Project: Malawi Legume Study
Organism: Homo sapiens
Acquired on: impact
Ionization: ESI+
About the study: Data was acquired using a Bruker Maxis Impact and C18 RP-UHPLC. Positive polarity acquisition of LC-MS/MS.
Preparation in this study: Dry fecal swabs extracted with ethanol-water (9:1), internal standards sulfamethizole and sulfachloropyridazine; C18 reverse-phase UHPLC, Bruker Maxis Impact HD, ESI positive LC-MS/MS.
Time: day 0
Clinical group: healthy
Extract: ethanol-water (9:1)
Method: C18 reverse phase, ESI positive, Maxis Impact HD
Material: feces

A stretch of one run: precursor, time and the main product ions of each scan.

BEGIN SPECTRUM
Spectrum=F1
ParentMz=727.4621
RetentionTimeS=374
mz	Relative
727.4597	1.000
642.3553	0.079
725.5240	0.053
547.0118	0.047
137.0591	0.041
509.8571	0.041
521.6956	0.041
87.0423	0.038
463.2250	0.038
467.1791	0.037
541.0663	0.037
157.0804	0.036
641.3250	0.036
725.1983	0.036
151.0353	0.034
283.1078	0.034
185.1680	0.033
287.1423	0.033
417.2820	0.033
544.2271	0.033
594.6721	0.033
643.0413	0.033
END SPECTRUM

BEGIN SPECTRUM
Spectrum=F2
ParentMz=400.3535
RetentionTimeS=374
mz	Relative
85.0279	1.000
398.3345	0.337
341.2216	0.132
86.0330	0.125
377.9986	0.122
353.0072	0.109
197.0088	0.099
93.0684	0.096
343.2101	0.096
166.0676	0.092
365.6679	0.092
156.0750	0.089
236.2356	0.089
331.0730	0.089
331.2205	0.089
341.2724	0.089
276.2116	0.082
342.2853	0.082
123.0530	0.079
125.1315	0.079
313.2475	0.079
277.1638	0.073
END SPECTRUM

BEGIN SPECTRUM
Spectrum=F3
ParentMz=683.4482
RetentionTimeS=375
mz	Relative
597.3519	1.000
611.3579	0.690
391.1965	0.655
622.7254	0.638
160.9386	0.552
182.9523	0.552
432.1809	0.552
663.4808	0.517
440.8990	0.500
587.2429	0.483
674.3643	0.483
200.1091	0.466
203.0344	0.448
320.0873	0.448
315.1904	0.431
491.3338	0.431
635.0437	0.431
184.0069	0.414
237.0523	0.414
377.4061	0.414
453.7710	0.414
667.2940	0.414
END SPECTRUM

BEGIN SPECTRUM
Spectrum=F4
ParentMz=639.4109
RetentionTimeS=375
mz	Relative
639.4119	1.000
553.2914	0.040
603.7598	0.030
626.5295	0.026
635.4724	0.026
140.9187	0.024
341.2068	0.023
199.1518	0.021
337.1143	0.020
599.6757	0.020
291.2097	0.019
305.0368	0.019
352.1761	0.019
426.0692	0.019
515.8388	0.019
583.2881	0.019
599.0919	0.019
244.1270	0.018
465.9749	0.018
635.8295	0.018
348.8294	0.018
186.0981	0.017
END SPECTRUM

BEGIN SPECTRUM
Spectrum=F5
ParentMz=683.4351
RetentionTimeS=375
mz	Relative
683.4351	1.000
597.3336	0.066
680.4724	0.043
200.1084	0.033
556.3590	0.028
459.9465	0.024
252.0145	0.023
605.1415	0.023
680.0045	0.023
668.1330	0.022
243.1301	0.021
334.9567	0.021
667.4003	0.021
247.1760	0.021
667.3425	0.021
123.0795	0.020
604.6570	0.020
611.1998	0.020
369.4230	0.019
192.8903	0.017
456.8651	0.017
483.2621	0.017
END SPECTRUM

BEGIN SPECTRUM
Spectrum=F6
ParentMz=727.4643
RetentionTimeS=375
mz	Relative
727.4605	1.000
640.7773	0.033
482.7289	0.031
139.0166	0.030
641.3460	0.030
133.0891	0.028
327.1992	0.025
472.8289	0.024
581.3143	0.024
723.5166	0.024
724.5393	0.023
641.9968	0.023
702.1859	0.023
542.4966	0.022
489.0964	0.021
497.0844	0.021
704.2866	0.021
166.0623	0.020
282.2848	0.020
300.2707	0.020
335.0054	0.020
627.6119	0.020
END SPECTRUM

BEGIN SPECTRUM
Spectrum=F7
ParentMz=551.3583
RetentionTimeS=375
mz	Relative
551.3580	1.000
465.2463	0.107
127.0371	0.060
313.2792	0.057
280.1042	0.054
514.2204	0.054
339.1924	0.050
86.0984	0.044
549.2889	0.044
156.0805	0.043
282.0957	0.043
383.0923	0.043
463.7274	0.043
269.1898	0.040
341.3037	0.040
398.9952	0.040
287.1439	0.037
163.0173	0.035
357.2268	0.035
147.1215	0.034
136.9843	0.032
166.9997	0.032
END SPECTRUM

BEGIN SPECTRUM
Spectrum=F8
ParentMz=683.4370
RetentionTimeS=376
mz	Relative
683.4382	1.000
597.3305	0.049
597.2983	0.038
581.6496	0.036
455.5123	0.033
229.1185	0.028
503.1884	0.028
385.2308	0.027
532.1836	0.026
594.2649	0.026
197.8767	0.025
264.2401	0.024
412.8946	0.023
567.0255	0.023
294.2212	0.022
643.6036	0.022
652.2200	0.022
225.9323	0.021
441.1687	0.021
495.3904	0.021
535.3422	0.021
176.8790	0.020
END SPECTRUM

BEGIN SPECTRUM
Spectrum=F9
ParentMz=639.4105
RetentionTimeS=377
mz	Relative
639.4110	1.000
171.0668	0.042
243.1248	0.035
327.0181	0.032
366.1059	0.032
553.3044	0.032
199.0955	0.031
616.3129	0.030
618.5914	0.028
186.0895	0.026
629.3773	0.025
336.1146	0.025
632.9183	0.025
495.4446	0.024
361.1364	0.023
619.0897	0.023
632.3073	0.023
243.2486	0.022
522.2975	0.022
215.0849	0.021
281.0659	0.021
289.0683	0.021
END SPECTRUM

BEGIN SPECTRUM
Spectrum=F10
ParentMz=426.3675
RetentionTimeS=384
mz	Relative
426.3659	1.000
85.0293	0.235
424.3431	0.136
357.2357	0.092
396.0769	0.086
244.9559	0.075
308.0051	0.068
299.2623	0.066
144.1001	0.061
309.2666	0.061
263.0880	0.059
82.9452	0.055
104.1054	0.053
242.0047	0.053
252.2706	0.053
351.2684	0.053
367.2913	0.053
424.2769	0.053
85.0137	0.048
365.2415	0.048
409.0461	0.044
86.0313	0.042
END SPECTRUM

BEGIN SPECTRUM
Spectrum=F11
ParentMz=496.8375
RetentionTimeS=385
mz	Relative
184.0758	1.000
496.8373	0.313
104.1073	0.280
125.0026	0.236
86.0981	0.118
287.1409	0.102
353.3040	0.087
478.3443	0.087
494.3618	0.087
185.0736	0.075
419.2676	0.075
254.0401	0.069
308.9798	0.069
457.1167	0.069
463.2304	0.067
393.2426	0.065
494.2930	0.065
477.0754	0.063
478.4964	0.063
260.9893	0.061
355.8316	0.061
161.9535	0.059
END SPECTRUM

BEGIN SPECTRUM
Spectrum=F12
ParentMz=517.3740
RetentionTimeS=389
mz	Relative
517.3715	1.000
506.3877	0.128
184.0734	0.125
476.0399	0.105
495.0146	0.102
181.1653	0.095
124.9957	0.092
369.2384	0.089
515.0898	0.089
359.2213	0.082
451.5479	0.079
455.1194	0.079
480.2017	0.079
321.2499	0.075
466.0484	0.075
211.1238	0.072
473.2665	0.072
260.0588	0.069
394.3039	0.069
423.1816	0.069
416.2253	0.066
497.2335	0.066
END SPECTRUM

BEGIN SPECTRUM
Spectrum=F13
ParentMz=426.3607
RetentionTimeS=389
mz	Relative
426.3637	1.000
424.3545	0.210
355.2215	0.200
85.0286	0.161
375.8316	0.110
367.2833	0.098
366.6837	0.086
286.0792	0.083
144.1034	0.076
184.0728	0.076
311.2925	0.071
110.9810	0.068
151.0493	0.068
408.3093	0.068
358.1749	0.066
283.2849	0.064
178.0574	0.061
379.3259	0.061
165.1208	0.059
165.0921	0.056
231.1387	0.056
386.0302	0.056
END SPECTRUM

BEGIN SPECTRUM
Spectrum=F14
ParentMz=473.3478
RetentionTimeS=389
mz	Relative
473.3436	1.000
299.2560	0.140
203.0527	0.127
329.9286	0.103
357.2462	0.103
376.1104	0.103
416.3407	0.100
172.0771	0.093
254.9991	0.093
101.0938	0.090
447.9767	0.090
373.2084	0.087
330.0329	0.080
107.0532	0.077
195.1267	0.077
267.2916	0.073
85.0291	0.070
318.0717	0.067
377.2213	0.067
405.0025	0.067
406.2233	0.067
471.1856	0.067
END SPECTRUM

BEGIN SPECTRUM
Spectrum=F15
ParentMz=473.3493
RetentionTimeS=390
mz	Relative
473.3449	1.000
373.2240	0.256
404.1708	0.147
285.3146	0.109
374.2234	0.109
292.1403	0.097
221.1378	0.094
181.0565	0.085
220.9962	0.085
355.2111	0.082
284.2999	0.076
205.1610	0.074
378.2426	0.071
365.1779	0.068
432.2162	0.068
404.1217	0.065
435.2593	0.065
471.1944	0.065
347.1167	0.062
357.2152	0.062
413.2301	0.062
84.0811	0.059
END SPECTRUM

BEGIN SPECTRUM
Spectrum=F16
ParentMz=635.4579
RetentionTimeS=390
mz	Relative
355.2169	1.000
373.2309	0.782
635.4584	0.664
337.1033	0.291
337.2020	0.247
356.2207	0.149
338.1116	0.113
374.2343	0.099
378.2416	0.068
633.3500	0.059
633.3734	0.048
268.2997	0.047
356.1877	0.046
357.2213	0.046
355.6606	0.044
339.1913	0.042
END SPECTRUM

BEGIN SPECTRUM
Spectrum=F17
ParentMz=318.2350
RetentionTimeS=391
mz	Relative
299.2648	1.000
300.2693	0.371
277.1569	0.243
316.1488	0.236
197.1546	0.193
173.0122	0.186
242.1521	0.186
257.2325	0.186
141.1311	0.179
278.0568	0.179
151.0979	0.171
169.1330	0.171
133.0862	0.164
254.2667	0.157
295.1559	0.157
125.0944	0.143
275.6953	0.143
149.0586	0.136
191.0955	0.129
195.1013	0.129
264.2350	0.129
299.2017	0.129
END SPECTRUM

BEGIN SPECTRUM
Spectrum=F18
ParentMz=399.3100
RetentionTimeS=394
mz	Relative
399.3130	1.000
85.0276	0.922
339.2173	0.153
260.2504	0.123
343.2110	0.107
380.3720	0.104
290.1413	0.097
231.1057	0.088
337.0191	0.088
287.1297	0.084
319.2947	0.084
397.2251	0.084
111.0456	0.078
330.2183	0.075
161.9943	0.071
276.7678	0.068
279.2292	0.068
329.3099	0.065
378.3658	0.065
144.1047	0.062
342.2611	0.062
373.2274	0.062
END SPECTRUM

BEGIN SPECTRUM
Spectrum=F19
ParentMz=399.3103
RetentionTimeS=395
mz	Relative
399.3127	1.000
85.0278	0.238
341.2794	0.088
86.0290	0.081
311.3181	0.072
143.0156	0.070
360.4355	0.070
368.0032	0.070
78.0527	0.065
307.0594	0.063
233.1597	0.061
345.7200	0.058
248.1586	0.056
137.1291	0.054
357.9684	0.054
371.1958	0.054
344.6859	0.052
197.0126	0.049
264.2697	0.049
389.1578	0.049
397.3109	0.049
367.0095	0.047
END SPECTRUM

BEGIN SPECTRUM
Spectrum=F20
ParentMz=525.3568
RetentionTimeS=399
mz	Relative
525.3499	1.000
341.3088	0.331
342.3081	0.117
517.7947	0.104
522.3138	0.102
354.3092	0.099
523.3422	0.093
421.2621	0.082
173.0234	0.080
377.2459	0.080
313.1560	0.073
333.0292	0.071
509.3981	0.067
98.9862	0.065
504.0077	0.060
91.0326	0.056
260.9630	0.056
345.0076	0.056
469.2871	0.056
148.9971	0.054
451.7512	0.054
155.0116	0.052
END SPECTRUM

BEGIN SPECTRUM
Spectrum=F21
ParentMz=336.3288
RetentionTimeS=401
mz	Relative
336.3303	1.000
320.3018	0.826
142.1207	0.753
189.0381	0.580
97.1037	0.507
319.3030	0.464
114.1284	0.391
105.0342	0.377
95.0825	0.362
176.2001	0.362
167.1255	0.348
301.2941	0.348
170.9151	0.333
291.1154	0.333
133.1081	0.304
226.2157	0.290
307.9467	0.290
137.1234	0.275
205.0391	0.275
233.8811	0.275
261.2599	0.275
238.2633	0.261
END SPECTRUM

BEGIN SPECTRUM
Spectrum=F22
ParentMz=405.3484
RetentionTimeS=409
mz	Relative
405.3466	1.000
100.0783	0.059
311.1693	0.056
280.1548	0.052
155.0131	0.047
275.8461	0.047
137.1034	0.042
343.1665	0.036
382.2049	0.036
197.0073	0.034
115.0561	0.033
133.0853	0.033
328.2029	0.033
382.1277	0.033
337.0633	0.032
371.3124	0.031
385.1295	0.031
380.3087	0.029
365.8855	0.028
256.1938	0.027
277.1398	0.027
285.1801	0.027
END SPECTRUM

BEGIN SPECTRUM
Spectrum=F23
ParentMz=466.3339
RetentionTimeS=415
mz	Relative
466.3347	1.000
294.3128	0.319
464.3116	0.233
321.2998	0.120
392.2897	0.116
422.2129	0.113
183.0456	0.106
293.0144	0.099
260.9761	0.089
310.3123	0.089
87.0587	0.086
194.0492	0.086
270.9668	0.086
372.9856	0.086
155.0087	0.075
206.8948	0.075
363.1586	0.075
405.6674	0.075
448.4029	0.075
255.2030	0.072
154.9421	0.068
260.9532	0.068
END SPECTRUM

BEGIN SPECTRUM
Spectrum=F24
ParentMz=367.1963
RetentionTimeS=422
mz	Relative
367.1941	1.000
365.1345	0.141
218.0745	0.103
331.1602	0.088
359.2713	0.081
342.6564	0.075
365.3220	0.072
324.9637	0.062
163.1010	0.059
347.1169	0.056
325.3302	0.053
END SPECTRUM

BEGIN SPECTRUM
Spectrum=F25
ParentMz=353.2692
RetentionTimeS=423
mz	Relative
353.2651	1.000
331.3017	0.242
351.2370	0.186
338.3450	0.119
351.2901	0.101
85.0965	0.085
77.0082	0.083
332.3018	0.081
313.2839	0.074
248.1734	0.067
135.0003	0.060
287.1688	0.060
303.1915	0.058
124.9915	0.056
338.3126	0.054
140.1514	0.049
223.2008	0.049
229.1326	0.049
311.0666	0.049
158.9626	0.047
351.0909	0.047
95.0168	0.045
END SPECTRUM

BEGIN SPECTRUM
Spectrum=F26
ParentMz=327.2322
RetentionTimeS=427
mz	Relative
327.2347	1.000
325.2726	0.142
216.1474	0.096
306.0920	0.074
261.8403	0.068
299.1787	0.068
271.9615	0.065
88.0758	0.057
194.0182	0.057
221.0619	0.045
END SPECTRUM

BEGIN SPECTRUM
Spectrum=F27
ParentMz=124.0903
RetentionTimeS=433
mz	Relative
124.0879	1.000
99.9382	0.045
END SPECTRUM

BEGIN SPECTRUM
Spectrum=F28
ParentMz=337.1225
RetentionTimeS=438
mz	Relative
202.0179	1.000
174.9873	0.937
175.1208	0.937
139.1505	0.875
278.9832	0.875
274.8835	0.844
197.0176	0.781
145.1045	0.688
170.0252	0.688
327.9143	0.688
236.8810	0.656
117.9875	0.625
237.8748	0.625
214.0982	0.594
254.1481	0.594
223.9021	0.562
258.0035	0.562
321.1419	0.562
335.2612	0.562
END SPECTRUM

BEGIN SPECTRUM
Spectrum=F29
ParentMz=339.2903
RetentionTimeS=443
mz	Relative
337.1086	1.000
339.2928	0.505
139.0746	0.098
135.1225	0.095
125.1354	0.083
322.2169	0.083
76.0393	0.079
109.1040	0.064
287.1629	0.060
269.8903	0.057
321.3065	0.057
177.0797	0.055
80.9465	0.048
99.0461	0.048
305.0764	0.048
337.3343	0.048
213.1419	0.045
319.0859	0.043
306.2761	0.040
END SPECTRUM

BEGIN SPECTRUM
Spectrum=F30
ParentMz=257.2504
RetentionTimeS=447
mz	Relative
257.2500	1.000
103.0737	0.166
162.1165	0.130
89.0579	0.116
123.1225	0.097
164.0119	0.091
83.0489	0.089
108.0639	0.089
197.1473	0.089
214.1117	0.086
187.1718	0.080
85.0291	0.078
131.1071	0.078
255.2375	0.075
85.0979	0.069
117.0887	0.069
144.1039	0.064
83.0833	0.061
91.0528	0.061
99.0812	0.058
185.1590	0.058
242.0781	0.055
END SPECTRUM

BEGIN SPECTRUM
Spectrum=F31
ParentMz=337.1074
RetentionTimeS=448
mz	Relative
337.1075	1.000
331.2159	0.061
273.0567	0.031
229.1762	0.028
294.2307	0.025
313.2086	0.022
335.0396	0.021
229.1401	0.021
85.0970	0.020
200.1777	0.020
283.1491	0.018
321.3191	0.018
314.1900	0.017
END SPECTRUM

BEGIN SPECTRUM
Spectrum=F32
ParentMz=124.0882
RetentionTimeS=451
mz	Relative
124.0875	1.000
116.9872	0.070
END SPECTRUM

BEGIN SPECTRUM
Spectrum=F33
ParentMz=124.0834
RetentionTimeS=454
mz	Relative
98.9587	1.000
84.0543	0.769
END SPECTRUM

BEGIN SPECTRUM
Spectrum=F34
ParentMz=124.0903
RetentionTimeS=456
mz	Relative
124.0881	1.000
111.0014	0.078
83.0584	0.060
END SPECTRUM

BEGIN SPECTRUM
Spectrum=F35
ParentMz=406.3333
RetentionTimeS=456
mz	Relative
406.3365	1.000
360.3311	0.167
123.0451	0.120
83.0881	0.110
184.0768	0.107
86.0980	0.097
167.0036	0.080
264.2856	0.080
359.0867	0.080
389.2029	0.074
361.3270	0.070
337.1116	0.067
404.3226	0.067
209.0099	0.064
390.3264	0.064
404.2348	0.064
161.0879	0.057
360.2704	0.053
404.2674	0.053
END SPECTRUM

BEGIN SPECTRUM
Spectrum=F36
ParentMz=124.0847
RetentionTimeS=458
mz	Relative
124.0882	1.000
83.0530	0.060
116.9701	0.049
END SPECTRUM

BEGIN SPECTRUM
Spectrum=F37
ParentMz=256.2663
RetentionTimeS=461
mz	Relative
256.2626	1.000
85.0306	0.152
247.1541	0.080
90.9744	0.075
212.1100	0.072
131.0699	0.070
95.0832	0.064
231.1456	0.064
233.9842	0.064
97.0303	0.061
128.9514	0.059
83.0867	0.056
155.1632	0.053
172.0695	0.048
189.0140	0.048
200.1124	0.045
END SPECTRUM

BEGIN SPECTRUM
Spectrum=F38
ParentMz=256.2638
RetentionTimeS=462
mz	Relative
256.2661	1.000
97.1021	0.103
253.8724	0.058
221.1413	0.053
202.0724	0.046
231.9054	0.046
189.9823	0.041
166.0562	0.036
201.0860	0.036
177.1583	0.034
187.1684	0.032
214.1344	0.032
173.0779	0.031
END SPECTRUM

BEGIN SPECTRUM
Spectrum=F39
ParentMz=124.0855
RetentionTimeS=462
mz	Relative
124.0876	1.000
83.0580	0.050
116.9704	0.035
END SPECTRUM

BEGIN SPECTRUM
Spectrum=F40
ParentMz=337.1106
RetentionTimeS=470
mz	Relative
335.3105	1.000
122.0298	0.453
252.1909	0.413
203.0508	0.387
277.3059	0.387
203.0254	0.373
243.2182	0.373
197.0905	0.360
259.8352	0.347
294.1421	0.347
333.8445	0.347
268.8604	0.333
109.1002	0.320
312.1940	0.280
111.0805	0.267
335.1889	0.253
200.8941	0.240
242.8506	0.240
149.0275	0.227
317.3073	0.213
END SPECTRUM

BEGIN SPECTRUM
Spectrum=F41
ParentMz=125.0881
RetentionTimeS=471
mz	Relative
125.0849	1.000
115.9691	0.217
END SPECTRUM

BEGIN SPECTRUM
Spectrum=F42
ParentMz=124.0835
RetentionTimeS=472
mz	Relative
113.9618	1.000
84.0460	0.857
115.9663	0.643
END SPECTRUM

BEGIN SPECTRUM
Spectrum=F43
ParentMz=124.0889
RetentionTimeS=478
mz	Relative
124.0871	1.000
116.9737	0.038
115.9618	0.032
115.9446	0.019
END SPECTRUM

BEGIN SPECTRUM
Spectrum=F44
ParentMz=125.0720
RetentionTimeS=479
mz	Relative
116.9728	1.000
115.9615	0.661
84.0435	0.585
83.0582	0.434
END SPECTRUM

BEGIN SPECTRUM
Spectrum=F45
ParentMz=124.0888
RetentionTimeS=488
mz	Relative
124.0872	1.000
83.0587	0.044
116.9719	0.015
END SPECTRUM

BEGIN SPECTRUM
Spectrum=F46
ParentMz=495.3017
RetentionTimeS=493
mz	Relative
495.3002	1.000
493.5467	0.073
184.0750	0.065
219.8794	0.063
216.1054	0.058
311.2988	0.058
284.8183	0.054
346.7953	0.054
107.9682	0.050
146.9129	0.050
228.9321	0.050
181.0379	0.048
378.8183	0.048
435.3083	0.048
470.9648	0.047
151.1487	0.045
431.0922	0.045
481.3181	0.045
155.0044	0.043
226.9542	0.039
446.1819	0.039
373.0375	0.037
END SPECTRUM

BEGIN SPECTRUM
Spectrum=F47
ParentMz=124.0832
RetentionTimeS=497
mz	Relative
124.0870	1.000
115.9625	0.022
END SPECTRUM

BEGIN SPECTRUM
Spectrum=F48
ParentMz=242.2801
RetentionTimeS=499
mz	Relative
242.2838	1.000
85.1004	0.123
185.8875	0.076
184.8839	0.064
151.1070	0.047
END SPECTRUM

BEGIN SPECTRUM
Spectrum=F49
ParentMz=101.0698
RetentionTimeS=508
mz	Relative
101.0707	1.000
98.0065	0.114
END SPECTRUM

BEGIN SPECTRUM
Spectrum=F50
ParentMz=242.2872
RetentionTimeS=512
mz	Relative
242.2875	1.000
184.0690	0.068
226.8984	0.045
185.0795	0.040
END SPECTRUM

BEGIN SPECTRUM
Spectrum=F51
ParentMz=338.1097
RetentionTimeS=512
mz	Relative
200.0315	1.000
140.0574	0.925
268.8503	0.750
221.8315	0.625
282.8083	0.575
184.8887	0.550
82.9463	0.525
97.0944	0.500
208.2132	0.500
163.1489	0.475
251.1328	0.475
173.1009	0.450
336.3636	0.450
321.3086	0.425
241.8907	0.400
336.1747	0.400
END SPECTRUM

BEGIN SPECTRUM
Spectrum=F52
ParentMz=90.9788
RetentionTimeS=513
mz	Relative
88.9997	1.000
78.9981	0.825
88.0050	0.600
END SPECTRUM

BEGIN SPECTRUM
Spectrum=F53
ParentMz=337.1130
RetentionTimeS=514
mz	Relative
171.0002	1.000
134.0560	0.654
193.0748	0.500
212.2095	0.500
123.1163	0.443
139.1508	0.443
169.0336	0.443
275.0911	0.404
241.2508	0.385
257.8687	0.365
END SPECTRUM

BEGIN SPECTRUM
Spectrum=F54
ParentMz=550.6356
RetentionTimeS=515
mz	Relative
550.6282	1.000
282.2784	0.061
298.3471	0.052
162.9060	0.051
185.8612	0.041
392.9586	0.040
425.6920	0.038
190.8965	0.037
548.6475	0.037
299.3002	0.033
333.1975	0.032
249.1069	0.028
107.9656	0.027
243.9444	0.027
260.9164	0.027
300.9648	0.027
454.3271	0.027
216.9274	0.026
252.2332	0.025
500.3009	0.025
547.3581	0.025
200.9463	0.024
END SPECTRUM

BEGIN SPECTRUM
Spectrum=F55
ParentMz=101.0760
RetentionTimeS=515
mz	Relative
98.0058	1.000
END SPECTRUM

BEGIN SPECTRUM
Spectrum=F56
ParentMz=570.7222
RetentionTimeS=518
mz	Relative
570.7184	1.000
336.9243	0.239
184.8924	0.222
568.5729	0.144
140.0757	0.141
185.8045	0.124
80.9477	0.115
389.2619	0.115
560.7156	0.110
360.8353	0.104
458.3424	0.101
117.0790	0.090
533.7698	0.084
531.8435	0.082
198.8588	0.079
183.1103	0.076
529.9969	0.076
204.9698	0.073
264.2694	0.073
398.2619	0.073
455.9304	0.073
156.0461	0.070
END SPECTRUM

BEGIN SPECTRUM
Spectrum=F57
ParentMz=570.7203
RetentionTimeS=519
mz	Relative
570.7208	1.000
282.2831	0.172
117.0919	0.153
285.8141	0.111
305.8732	0.103
419.0299	0.103
264.1859	0.100
232.9473	0.092
567.3595	0.092
184.9005	0.084
234.1642	0.079
244.1719	0.079
271.1523	0.079
504.4641	0.079
404.9116	0.077
533.0076	0.074
284.8276	0.071
505.8109	0.071
569.2096	0.071
388.8437	0.069
176.0374	0.066
226.9454	0.066
END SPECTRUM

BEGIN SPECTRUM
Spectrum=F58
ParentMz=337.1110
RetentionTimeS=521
mz	Relative
337.1082	1.000
90.9771	0.115
97.1032	0.051
169.1204	0.042
335.3371	0.042
244.7800	0.040
208.9098	0.039
169.0553	0.034
240.2388	0.034
156.0741	0.028
177.1655	0.028
184.8813	0.028
326.8876	0.028
169.0284	0.027
221.1186	0.027
247.2470	0.027
335.2195	0.027
END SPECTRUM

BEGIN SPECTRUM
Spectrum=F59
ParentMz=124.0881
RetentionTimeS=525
mz	Relative
124.0872	1.000
83.0600	0.040
84.0461	0.023
END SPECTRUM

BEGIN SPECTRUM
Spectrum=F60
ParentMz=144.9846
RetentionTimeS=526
mz	Relative
121.9668	1.000
144.9821	0.186
131.9604	0.109
END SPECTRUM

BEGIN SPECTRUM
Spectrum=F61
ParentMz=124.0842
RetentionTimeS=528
mz	Relative
124.0873	1.000
83.0623	0.034
102.9586	0.015
83.0463	0.014
85.0407	0.013
115.9637	0.012
116.9719	0.008
END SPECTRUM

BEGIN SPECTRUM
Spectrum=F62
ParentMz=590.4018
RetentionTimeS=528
mz	Relative
590.4004	1.000
587.5497	0.654
588.5526	0.385
587.5023	0.130
320.8595	0.076
175.1367	0.060
576.5771	0.056
226.9555	0.049
90.9773	0.038
293.1105	0.035
587.4537	0.035
352.8019	0.033
312.8560	0.031
82.9403	0.030
505.9958	0.030
546.6360	0.030
161.1164	0.029
361.2287	0.029
255.9599	0.028
421.7968	0.028
588.4839	0.026
END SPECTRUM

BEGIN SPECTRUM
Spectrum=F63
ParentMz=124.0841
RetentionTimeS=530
mz	Relative
124.0868	1.000
116.9727	0.022
83.0579	0.016
81.0443	0.013
END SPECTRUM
